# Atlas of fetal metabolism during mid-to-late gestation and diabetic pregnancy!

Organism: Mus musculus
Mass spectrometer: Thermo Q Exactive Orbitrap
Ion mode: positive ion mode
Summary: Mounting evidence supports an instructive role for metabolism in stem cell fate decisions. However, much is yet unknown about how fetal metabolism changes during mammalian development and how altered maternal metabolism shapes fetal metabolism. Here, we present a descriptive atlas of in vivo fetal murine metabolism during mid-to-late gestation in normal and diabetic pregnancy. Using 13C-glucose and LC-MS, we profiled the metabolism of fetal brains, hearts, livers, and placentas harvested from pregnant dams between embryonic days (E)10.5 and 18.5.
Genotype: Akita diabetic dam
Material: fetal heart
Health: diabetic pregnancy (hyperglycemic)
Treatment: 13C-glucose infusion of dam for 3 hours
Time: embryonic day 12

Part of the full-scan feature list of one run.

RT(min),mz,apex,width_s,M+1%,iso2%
9.10,219.026,3.5e4,20,-,-
9.10,346.040,2.8e4,27,-,-
9.10,629.205,2.1e4,17,-,-
9.10,301.070,1.9e4,17,-,-
9.10,235.117,1.8e4,591,-,-
9.10,171.088,1.7e4,49,-,-
9.10,408.075,1.6e4,23,-,-
9.10,562.153,1.4e4,13,-,-
9.10,174.039,1.2e4,13,-,-
9.15,212.015,1.1e5,26,-,-
9.15,227.222,7.7e4,33,11,-
9.15,212.179,7.1e4,27,-,-
9.15,198.097,6.3e4,20,-,-
9.15,160.097,3.9e4,145,-,-
9.15,282.100,3.8e4,36,-,-
9.15,351.186,3.4e4,17,-,-
9.15,284.083,3.3e4,27,-,-
9.15,198.076,3.1e4,17,-,-
9.15,248.076,2.8e4,23,-,-
9.15,142.086,2.8e4,371,-,-
9.15,215.102,2.5e4,95,-,-
9.15,323.011,2.4e4,20,-,-
9.15,365.206,1.9e4,442,-,-
9.15,617.823,1.9e4,20,-,-
9.15,357.207,1.8e4,13,-,-
9.15,218.124,1.8e4,17,-,-
9.15,618.072,1.7e4,36,-,-
9.15,405.198,1.6e4,20,-,-
9.15,198.112,1.4e4,136,-,-
9.15,402.977,1.4e4,20,-,-
9.15,242.157,1.4e4,87,-,-
9.15,139.112,1.1e4,80,-,-
9.15,185.117,1.1e4,549,-,-
9.15,152.070,1.1e4,13,-,-
9.15,146.117,1.0e4,94,-,-
9.15,167.106,1.0e4,40,-,-
9.15,169.086,8.9e3,23,-,-
9.21,261.036,2.1e5,20,24,17
9.21,191.066,1.6e5,23,15,-
9.21,283.018,1.3e5,23,-,-
9.21,243.026,1.1e5,23,26,19
9.21,289.038,4.3e4,20,-,-
9.21,249.046,3.8e4,23,-,-
9.21,380.111,3.6e4,17,-,-
9.21,286.028,2.7e4,20,-,-
9.21,213.047,2.5e4,17,-,-
9.21,281.073,2.5e4,27,-,-
9.21,229.045,1.9e4,13,-,-
9.21,116.107,1.8e4,53,-,-
9.21,244.117,1.6e4,229,-,-
9.21,311.116,1.5e4,17,-,-
9.21,226.154,1.1e4,26,-,-
9.27,267.056,7.5e4,20,-,-
9.27,212.136,5.6e4,27,-,-
9.27,264.047,4.6e4,23,-,-
9.27,240.925,4.2e4,64,-,-
9.27,276.047,3.4e4,23,-,-
9.27,274.040,3.3e4,23,-,-
9.27,219.005,3.2e4,17,-,-
9.27,310.112,3.0e4,20,-,-
9.27,277.050,2.8e4,17,-,-
9.27,275.043,2.7e4,17,-,-
9.27,237.015,2.5e4,17,-,-
9.27,314.032,2.4e4,17,-,-
9.27,416.111,2.1e4,33,-,-
9.27,316.039,2.0e4,17,-,-
9.27,317.042,2.0e4,17,-,-
9.27,617.947,1.9e4,23,-,-
9.27,316.133,1.8e4,14,-,-
9.27,311.083,1.8e4,14,-,-
9.27,309.077,1.6e4,17,-,-
9.27,312.119,1.6e4,20,-,-
9.27,220.008,1.4e4,17,-,-
9.27,432.066,1.3e4,17,-,-
9.27,221.011,1.2e4,14,-,-
9.27,240.170,1.2e4,91,-,-
9.27,310.096,9.3e3,33,-,-
9.27,213.112,9.2e3,84,-,-
9.27,364.100,8.7e3,17,-,-
9.27,153.091,8.4e3,30,-,-
9.32,212.060,1.8e5,75,-,-
9.32,273.036,9.3e4,23,-,-
9.32,313.029,6.2e4,20,-,-
9.32,408.106,5.0e4,20,-,-
9.32,291.047,4.3e4,23,-,-
9.32,308.074,3.5e4,20,-,-
9.32,404.111,3.1e4,23,-,-
9.32,171.005,2.3e4,23,-,-
9.32,347.167,1.5e4,13,-,-
9.32,411.115,1.2e4,13,-,-
9.32,394.188,1.1e4,94,-,-
9.38,303.047,1.7e4,33,-,-
9.38,338.014,1.4e4,17,-,-
9.38,209.992,1.3e4,13,-,-
9.38,176.961,1.3e4,57,-,-
9.38,262.143,1.0e4,13,-,-
9.38,187.107,9.1e3,17,-,-
9.43,315.185,1.3e5,23,-,-
9.43,295.149,1.3e5,50,26,19
9.43,590.108,1.2e5,20,20,14
9.43,587.097,9.9e4,20,50,-
9.43,301.169,6.2e4,46,-,-
9.43,312.175,4.3e4,20,-,-
9.43,257.149,3.8e4,306,-,-
9.43,333.059,3.4e4,27,-,-
9.43,212.050,3.3e4,30,-,-
9.43,342.188,3.2e4,20,-,-
9.43,226.056,2.6e4,30,-,-
9.43,591.050,2.4e4,17,-,-
9.43,791.258,2.4e4,17,-,-
9.43,252.993,2.3e4,23,-,-
9.43,298.159,2.1e4,43,-,-
9.43,665.037,1.9e4,17,-,-
9.43,205.118,1.7e4,23,-,-
9.43,291.154,1.7e4,59,-,-
9.43,316.031,1.6e4,13,-,-
9.43,428.078,1.5e4,13,-,-
9.43,314.180,1.5e4,50,-,-
9.43,502.985,1.2e4,13,-,-
9.43,225.123,1.0e4,238,-,-
9.43,316.960,1.0e4,47,-,-
9.43,170.129,9.6e3,74,-,-
9.43,300.201,7.8e3,17,-,-
9.43,214.056,7.4e3,33,-,-
9.49,405.008,1.7e5,20,17,8
9.49,422.035,1.2e5,26,18,-
9.49,340.181,7.9e4,20,27,-
9.49,589.043,7.4e4,20,46,-
9.49,427.094,4.5e4,23,-,-
9.49,589.104,4.0e4,20,-,-
9.49,231.011,3.8e4,30,-,-
9.49,332.053,3.2e4,71,-,-
9.49,595.063,3.1e4,17,-,-
9.49,592.053,2.4e4,20,-,-
9.49,366.095,2.3e4,16,-,-
9.49,186.016,1.9e4,20,-,-
9.49,611.024,1.9e4,13,-,-
9.49,270.180,1.4e4,112,-,-
9.49,520.252,1.2e4,16,-,-
9.49,264.159,1.1e4,64,-,-
9.49,246.985,1.1e4,26,-,-
9.49,136.076,6.7e3,44,-,-
9.54,684.254,5.0e4,23,28,-
9.54,205.154,3.8e4,23,-,-
9.54,214.971,3.2e4,43,-,-
9.54,318.177,1.9e4,13,-,-
9.54,689.209,1.7e4,23,-,-
9.54,426.990,1.5e4,26,-,-
9.60,364.064,2.1e5,16,15,7
9.60,212.129,1.5e5,150,-,-
9.60,386.046,4.2e4,16,-,-
9.60,538.082,3.8e4,16,-,-
9.60,183.040,3.3e4,23,-,-
9.60,243.137,3.1e4,112,-,-
9.60,212.069,2.1e4,64,-,-
9.60,202.144,1.1e4,77,-,-
9.65,177.050,7.0e4,20,-,-
9.65,228.123,3.6e4,256,-,-
9.65,212.138,3.5e4,20,-,-
9.65,178.054,2.9e4,20,-,-
9.65,396.106,2.8e4,17,-,-
9.65,260.053,1.6e4,50,-,-
9.65,321.057,1.2e4,30,-,-
9.65,179.057,1.2e4,13,-,-
9.65,282.221,9.4e3,165,-,-
9.65,229.199,8.7e3,33,-,-
9.65,180.102,8.0e3,171,-,-
9.71,225.015,1.6e5,17,22,15
9.71,284.083,1.6e5,17,-,-
9.71,243.026,1.2e5,20,-,-
9.71,281.073,1.1e5,17,29,22
9.71,267.056,9.6e4,17,-,-
9.71,289.038,9.3e4,20,-,-
9.71,570.998,6.9e4,30,30,16
9.71,242.641,6.4e4,23,24,-
9.71,264.047,6.1e4,20,-,-
9.71,319.113,5.7e4,17,-,-
9.71,231.036,5.5e4,17,-,-
9.71,249.046,4.2e4,17,-,-
9.71,521.066,3.9e4,13,45,-
9.71,244.029,3.6e4,17,-,-
9.71,342.201,3.3e4,94,-,-
9.71,228.026,3.1e4,20,-,-
9.71,527.085,2.6e4,13,-,-
9.71,543.047,2.6e4,13,-,-
9.71,472.124,2.5e4,17,-,-
9.71,529.969,2.4e4,23,-,-
9.71,127.039,2.3e4,20,-,-
9.71,245.033,2.0e4,20,-,-
9.71,525.028,1.9e4,27,-,-
9.71,364.099,1.8e4,17,-,-
9.71,199.032,1.6e4,17,-,-
9.71,402.055,1.3e4,13,-,-
9.71,98.984,1.3e4,23,-,-
9.71,333.086,1.2e4,64,-,-
9.71,253.179,9.2e3,533,-,-
9.71,177.086,8.5e3,13,-,-
9.71,166.144,7.2e3,34,-,-
9.76,375.114,8.5e4,20,-,-
9.76,277.102,7.8e4,17,-,-
9.76,286.028,6.1e4,20,24,22
9.76,494.106,3.6e4,20,-,-
9.76,305.000,3.3e4,24,26,-
9.76,246.036,2.8e4,17,-,-
9.76,402.977,2.5e4,24,-,-
9.76,211.035,2.5e4,20,-,-
9.76,207.005,2.3e4,20,-,-
9.76,262.139,2.1e4,27,-,-
9.76,298.992,1.9e4,17,-,-
9.76,266.053,1.4e4,13,-,-
9.76,500.126,1.2e4,13,-,-
9.76,386.230,1.1e4,20,-,-
9.76,250.128,9.8e3,17,-,-
9.76,408.997,8.3e3,13,-,-
9.76,271.226,7.3e3,57,-,-
9.82,243.074,5.4e4,34,-,-
9.82,290.145,5.3e4,20,-,-
9.82,529.985,3.9e4,37,-,-
9.82,744.081,3.6e4,20,-,-
9.82,210.039,3.4e4,20,-,-
9.82,221.149,2.4e4,24,-,-
9.82,351.068,1.6e4,20,-,-
9.82,551.951,1.2e4,24,-,-
9.82,290.268,9.6e3,526,-,-
9.82,150.076,8.7e3,33,-,-
9.82,113.060,8.6e3,37,-,-
9.87,304.161,1.5e5,20,12,-
9.87,276.155,1.1e5,20,-,-
9.87,131.118,6.1e4,27,-,-
9.87,218.984,3.3e4,61,-,-
9.87,627.947,1.2e4,30,-,-
9.87,242.999,1.0e4,44,-,-
9.87,201.973,9.9e3,17,-,-
9.87,145.097,9.2e3,181,-,-
9.87,187.096,9.0e3,529,-,-
9.87,405.198,8.8e3,38,-,-
9.87,165.067,8.6e3,54,-,-
9.87,142.122,7.7e3,61,-,-
9.93,408.160,7.1e4,21,-,-
9.93,203.006,3.1e4,64,-,-
9.93,217.949,2.8e4,44,-,-
9.93,262.906,2.3e4,21,-,-
9.93,475.202,2.2e4,24,-,-
9.93,354.035,1.9e4,24,-,-
9.93,260.010,1.4e4,51,-,-
9.93,158.922,1.3e4,57,-,-
9.93,265.056,1.3e4,24,-,-
9.93,336.139,1.2e4,18,-,-
9.93,297.916,9.7e3,20,-,-
9.93,452.012,8.8e3,17,-,-
9.93,239.932,8.4e3,14,-,-
9.99,327.079,2.3e5,21,13,-
9.99,142.948,1.2e5,64,-,-
9.99,538.167,8.0e4,21,23,-
9.99,290.098,6.0e4,28,-,-
9.99,343.053,4.6e4,21,-,-
9.99,164.930,4.0e4,21,-,-
9.99,328.994,2.0e4,14,-,-
9.99,128.953,2.0e4,24,-,-
9.99,308.108,1.8e4,27,-,-
9.99,256.058,1.4e4,34,-,-
9.99,220.925,1.3e4,24,-,-
9.99,183.974,1.2e4,47,-,-
9.99,122.006,9.9e3,21,-,-
9.99,223.954,8.7e3,17,-,-
9.99,156.056,8.5e3,27,-,-
9.99,128.107,6.9e3,24,-,-
10.05,340.080,4.8e4,17,-,-
10.05,192.050,3.2e4,18,-,-
10.05,222.196,1.2e4,44,-,-
10.05,366.150,1.1e4,14,-,-
10.05,236.112,1.1e4,68,-,-
10.05,291.068,9.7e3,24,-,-
10.05,277.094,8.5e3,27,-,-
10.11,250.050,1.5e5,27,7,7
10.11,147.113,1.2e5,24,-,-
10.11,74.097,4.4e4,34,-,-
10.11,176.092,2.4e4,135,-,-
10.11,274.176,1.6e4,27,-,-
10.11,209.069,1.5e4,24,-,-
10.11,445.164,1.5e4,20,-,-
10.11,186.123,1.4e4,379,-,-
10.11,395.160,1.0e4,17,-,-
10.11,211.850,8.9e3,24,-,-
10.11,388.196,8.0e3,152,-,-
10.11,353.206,7.6e3,444,-,-
10.17,291.082,1.2e5,17,-,-
10.17,146.165,8.8e4,24,-,-
10.17,212.081,7.2e4,132,-,-
10.17,308.081,5.9e4,17,-,-
10.17,240.142,5.6e4,600,-,-
10.17,313.063,5.2e4,17,-,-
10.17,212.137,4.2e4,51,-,-
10.17,238.037,3.4e4,17,-,-
10.17,143.118,3.1e4,24,-,-
10.17,846.227,1.7e4,17,-,-
10.17,524.150,1.7e4,14,-,-
10.17,198.123,1.5e4,113,-,-
10.17,212.342,1.5e4,34,-,-
10.17,394.144,1.5e4,20,-,-
10.17,175.119,1.4e4,27,-,-
10.17,679.103,1.3e4,13,-,-
10.17,673.088,1.3e4,13,-,-
10.17,277.198,1.2e4,310,-,-
10.17,187.107,1.0e4,86,-,-
10.17,434.333,9.8e3,371,-,-
10.17,298.273,9.5e3,54,-,-
10.17,189.123,9.2e3,87,-,-
10.17,331.001,8.7e3,31,-,-
10.17,462.145,8.2e3,34,-,-
10.17,300.308,7.0e3,27,-,-
10.22,382.200,8.8e4,24,18,-
10.22,657.122,7.8e4,20,26,-
10.22,651.107,5.6e4,20,30,27
10.22,824.245,5.1e4,17,34,-
10.22,70.571,3.4e4,17,-,-
10.22,669.078,3.3e4,20,-,-
10.22,315.185,2.7e4,20,-,-
10.22,670.077,2.5e4,13,-,-
10.22,749.079,2.3e4,24,-,-
10.22,246.133,2.2e4,222,-,-
10.22,671.073,1.8e4,17,-,-
10.22,153.288,1.2e4,13,-,-
10.22,133.061,8.8e3,61,-,-
10.22,89.108,8.1e3,24,-,-
10.22,300.201,7.7e3,20,-,-
10.22,214.125,7.3e3,38,-,-
10.22,596.290,7.2e3,145,-,-
10.27,212.063,1.7e5,51,-,-
10.27,273.147,1.2e5,30,13,-
10.27,212.132,7.2e4,30,-,-
10.27,590.088,6.7e4,20,22,-
10.27,277.102,6.1e4,13,-,-
10.27,104.117,5.7e4,27,-,-
10.27,104.119,5.6e4,13,-,-
10.27,212.108,4.6e4,96,-,-
10.27,212.111,3.8e4,38,-,-
10.27,212.118,2.8e4,34,-,-
10.27,444.030,2.6e4,17,-,-
10.27,300.191,2.5e4,27,-,-
10.27,355.018,2.0e4,17,-,-
10.27,203.117,1.7e4,20,-,-
10.27,746.096,1.5e4,13,-,-
10.27,519.177,1.1e4,20,-,-
10.27,439.210,1.1e4,24,-,-
10.27,191.066,9.1e3,34,-,-
10.27,104.074,8.7e3,44,-,-
10.27,129.066,8.2e3,181,-,-
10.27,108.081,7.5e3,37,-,-
10.33,104.135,8.7e4,13,-,-
10.33,212.072,4.3e4,30,-,-
10.33,134.966,4.0e4,20,-,-
10.33,212.115,3.9e4,37,-,-
10.33,301.152,3.3e4,20,-,-
10.33,204.147,2.7e4,20,-,-
10.33,195.025,2.4e4,17,-,-
10.33,212.123,2.0e4,51,-,-
10.33,755.094,2.0e4,24,-,-
10.33,173.128,1.1e4,110,-,-
10.38,104.110,1.6e5,20,-,-
10.38,104.111,1.6e5,24,-,-
10.38,711.125,1.5e5,13,32,12
10.38,104.079,1.4e5,27,6,-
10.38,733.107,8.2e4,20,29,13
10.38,263.087,6.5e4,17,-,-
10.38,612.126,6.3e4,17,-,-
10.38,104.114,6.0e4,20,-,-
10.38,206.152,1.1e4,17,-,-
10.38,100.040,8.9e3,111,-,-
10.45,249.071,2.1e4,14,-,-
10.45,168.989,1.3e4,13,-,-
10.50,104.079,1.8e5,14,5,-
10.50,104.104,1.4e5,17,-,-
10.50,104.120,1.2e5,17,12,-
10.50,137.983,6.9e4,17,-,-
10.50,88.076,6.6e4,127,-,-
10.50,104.100,6.0e4,17,-,-
10.50,252.976,4.6e4,14,-,-
10.50,248.076,4.3e4,17,-,-
10.50,133.028,3.1e4,14,-,-
10.50,148.097,2.1e4,48,-,-
10.50,248.021,2.0e4,14,-,-
10.50,240.905,1.7e4,14,-,-
10.50,158.912,1.7e4,27,-,-
10.50,176.961,1.7e4,24,-,-
10.50,316.951,1.0e4,20,-,-
10.50,116.107,8.5e3,107,-,-
10.50,193.988,6.9e3,17,-,-
10.55,142.938,1.3e5,27,-,-
10.55,104.104,1.1e5,20,-,-
10.55,262.887,5.0e4,17,-,-
10.55,104.103,4.8e4,27,-,-
10.55,257.932,4.5e4,17,-,-
10.55,183.965,3.3e4,24,-,-
10.55,354.025,3.0e4,24,-,-
10.55,260.001,2.4e4,24,-,-
10.55,244.023,1.6e4,24,-,-
10.55,202.997,1.1e4,20,-,-
10.55,278.861,1.0e4,17,-,-
10.55,106.050,9.6e3,34,-,-
